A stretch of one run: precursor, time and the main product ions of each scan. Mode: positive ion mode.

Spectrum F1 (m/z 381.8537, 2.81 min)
strong (>30%): 110.0707 156.0764
medium (5-30%): 103.0556 111.0650 112.0890 116.0660 120.0773 126.0546 136.0775 140.0797 145.0623 155.0817 163.0324 165.0567 173.0896 173.1259 181.0609 182.0824 188.0670 197.1279 199.0748 199.1116 207.1261 209.0977 228.1067 229.1548 234.1201 249.1043 259.0965 266.1239 267.1206 287.1515 338.1817 338.2073 342.2182 365.1781

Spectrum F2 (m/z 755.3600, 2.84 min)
strong (>30%): 234.1459 259.0997 528.2758 606.2684 613.3727 707.3230
medium (5-30%): 126.0560 127.0445 129.1008 145.0633 172.0659 195.1180 199.0689 202.0800 211.1079 241.0949 258.1080 301.1144 328.1233 343.1978 345.1451 349.1696 397.1370 399.1829 400.1702 440.2012 446.2000 456.1810 457.2441 477.2333 500.2775 558.2863 586.2100 642.3707 708.3253 731.2883

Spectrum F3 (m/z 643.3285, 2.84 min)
strong (>30%): 155.0799 284.1225 369.2125 397.2078 643.3218
medium (5-30%): 102.0543 116.0679 147.0795 148.0631 187.0680 215.1343 226.1164 240.0937 247.1259 256.1326 274.0885 285.1356 286.1200 300.1596 318.1661 319.1594 342.1656 347.1016 353.1182 370.2159 382.0959 383.1947 398.2057 399.2073 408.7006 413.7270 433.2663 459.6946 468.2782 496.2785 497.2789

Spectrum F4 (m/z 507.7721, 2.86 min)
strong (>30%): 110.0715 155.0917 217.1170 263.1383 266.1226 314.1714 345.1644 363.1779 474.2085
medium (5-30%): 116.0687 120.0798 173.0909 181.0968 183.1490 191.0829 192.0991 208.1079 209.0922 218.1212 226.1171 235.1195 237.1169 249.0995 264.1387 296.1590 315.1730 318.1583 327.1555 328.1810 330.1699 339.2018 346.1507 364.1756 446.2135 473.2269 491.2347

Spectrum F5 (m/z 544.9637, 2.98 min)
strong (>30%): 98.0609 110.0705 120.0813 127.0839 129.1015 155.0815 157.0555 159.0782 167.0864 169.0601 173.0922 177.1069 186.0967 195.1102 199.1129 211.1512 226.1152 230.1376 233.0907 238.1250 241.0917 244.0876 253.1207 341.1985 351.1325 352.1949 395.1604 440.2247 529.7910 543.2834
medium (5-30%): 187.1125 235.1046 235.1312 252.1324 308.1508 341.1744

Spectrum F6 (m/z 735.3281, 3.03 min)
strong (>30%): 187.0877 288.1341 347.1552
medium (5-30%): 126.0104 138.0562 156.0780 157.0979 163.0696 175.0733 185.0912 187.1502 199.1087 204.0852 205.0706 217.1206 244.1272 250.1066 253.0783 260.0786 260.1307 270.1087 286.1112 289.1380 345.1557 348.1593 389.1776 394.1685 430.1954 448.1990 449.2018 454.2068 460.2104 462.1079 550.2888 569.7861 735.3355

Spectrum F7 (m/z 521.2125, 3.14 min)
strong (>30%): 230.1131
medium (5-30%): 110.0747 133.0595 141.0997 147.0781 171.0764 173.0976 184.1060 197.1320 199.0727 201.1187 213.0874 216.1335 217.1197 226.0822 229.1521 231.1156 241.0804 244.0914 268.0906 282.1068 300.1210 310.1066 314.1707 328.1115 337.1114 342.1693 343.1672 355.1320 373.1353 397.1346 438.2055 441.2001 484.1673 486.2260 502.1754

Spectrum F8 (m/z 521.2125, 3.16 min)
strong (>30%): 230.1131
medium (5-30%): 102.0565 120.0771 133.0613 166.0937 171.0783 178.0871 182.0640 199.0701 205.0967 213.0858 215.1404 217.1187 226.0831 229.1531 231.1185 232.1174 240.1014 248.0921 259.0942 268.0910 314.1689 328.1125 337.1117 341.1528 342.1660 343.1681 355.1266 373.1335 397.1307 413.1974 438.2104 441.1990 466.1491 484.1688 486.2222

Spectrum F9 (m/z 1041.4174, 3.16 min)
strong (>30%): 204.0886 230.1145 329.1833 597.2523 600.1587 696.3215 697.3215 713.2375 714.3320 812.3099 1041.4220
medium (5-30%): 138.0561 186.0789 244.1315 328.1059 366.1494 373.1358 385.1732 484.1711 513.1246 571.2957 572.1620 579.2482 598.2577 615.2678 679.3321 685.2505 686.2680 699.2283 700.2242 714.2437 715.3313 784.3109 785.3071 813.3141 943.4478

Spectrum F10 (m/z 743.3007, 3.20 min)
strong (>30%): 743.3026
medium (5-30%): 107.0499 138.0563 147.0765 167.0311 168.0667 174.0555 177.1085 186.0621 195.1124 196.0986 215.0546 226.1146 240.1079 244.1651 270.0917 274.0928 325.1597 343.1638 359.1703 415.1408 433.2018 449.2065 451.2224 461.2106 478.6831 503.1730 504.2079 540.0250 572.2461 611.2573 612.2643 613.2758 624.7719 663.3648 725.3047

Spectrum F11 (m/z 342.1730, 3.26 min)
strong (>30%): 237.0923 265.0877 282.0904 297.1140 342.1724
medium (5-30%): 191.0862 207.0817 209.0976 219.0815 222.0684 233.0607 235.0766 236.0824 238.0952 250.0640 266.0911 267.0668 283.0937 284.1047 298.1171 299.1286
weak (<5%): 165.0709 166.0773 179.0877 190.0781 194.0738 205.0658 208.0890 220.0855 223.0726 247.0765 264.0780 267.0984 269.1165 279.1034 300.1302

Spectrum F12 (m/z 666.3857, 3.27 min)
strong (>30%): 187.1075 284.1614
medium (5-30%): 101.0744 169.0982 173.0941 183.1484 195.1112 199.1138 211.1434 252.1401 254.1192 270.1482 276.1715 285.1642 294.1832 339.2068 355.2002 355.2385 383.2280 384.2366 438.1576 480.2870 666.3836
weak (<5%): 116.0718 230.1337 286.1687 312.1949 314.1649 320.1650 337.2149 357.2172 365.2157 382.2078 481.2773 505.1948 553.2900

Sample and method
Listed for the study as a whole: Homo sapiens, Rattus norvegicus
Instrument: maXis
Preparation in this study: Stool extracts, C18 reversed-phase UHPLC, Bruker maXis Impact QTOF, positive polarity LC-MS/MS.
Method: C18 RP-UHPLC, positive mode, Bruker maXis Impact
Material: stool
Dataset: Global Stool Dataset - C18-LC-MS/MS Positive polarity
